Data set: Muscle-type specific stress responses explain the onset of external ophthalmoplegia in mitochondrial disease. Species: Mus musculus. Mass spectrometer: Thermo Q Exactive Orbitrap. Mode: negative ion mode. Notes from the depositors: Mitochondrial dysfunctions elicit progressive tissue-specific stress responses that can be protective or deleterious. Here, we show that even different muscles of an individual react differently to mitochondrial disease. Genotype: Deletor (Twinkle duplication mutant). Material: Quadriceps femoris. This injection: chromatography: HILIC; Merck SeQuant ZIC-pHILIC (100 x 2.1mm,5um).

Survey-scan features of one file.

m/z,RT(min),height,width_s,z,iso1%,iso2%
60.021,4.02,5.0e5,26,-,-,-
89.024,4.02,3.7e5,41,-,-,-
80.965,4.06,5.3e5,75,-,-,-
191.020,4.06,2.2e5,7,-,-,-
121.030,4.07,4.5e6,36,-,-,-
204.067,4.07,3.7e5,12,-,-,-
189.943,4.07,3.2e5,7,-,-,-
143.108,4.09,2.7e5,7,-,-,-
399.100,4.13,2.7e5,11,-,-,-
61.006,4.15,7.3e6,6,-,-,-
178.041,4.15,3.0e5,16,-,-,-
56.996,4.19,4.3e6,113,-,-,-
378.886,4.19,3.6e5,11,-,-,-
131.072,4.19,3.5e5,18,-,-,-
61.006,4.23,6.7e6,7,-,-,-
212.003,4.25,4.7e5,13,-,-,-
87.009,4.27,5.7e6,8,-,-,-
117.020,4.27,3.1e5,13,-,-,-
240.086,4.29,9.9e5,15,-,-,-
59.014,4.33,3.1e6,27,-,-,-
262.067,4.33,4.8e5,13,-,-,-
237.125,4.33,4.1e5,39,-,-,-
57.976,4.37,8.1e5,8,-,-,-
132.013,4.37,3.9e5,13,-,-,-
116.072,4.39,3.2e5,19,-,-,-
73.030,4.41,3.1e6,14,-,-,-
111.020,4.41,1.3e6,12,-,-,-
189.943,4.45,2.7e5,18,-,-,-
100.002,4.50,2.2e5,12,-,-,-
60.981,4.52,7.1e6,6,-,-,-
61.006,4.52,6.9e6,7,-,-,-
134.047,4.52,5.5e6,7,-,-,-
130.051,4.52,6.2e5,18,-,-,-
87.046,4.54,3.1e5,19,-,-,-
110.976,4.56,1.0e6,13,-,-,-
134.047,4.58,5.5e6,9,1,9,-
60.989,4.58,1.9e6,15,-,-,-
129.019,4.58,6.0e5,15,-,-,-
122.033,4.58,3.6e5,9,-,-,-
288.072,4.58,3.5e5,9,-,-,-
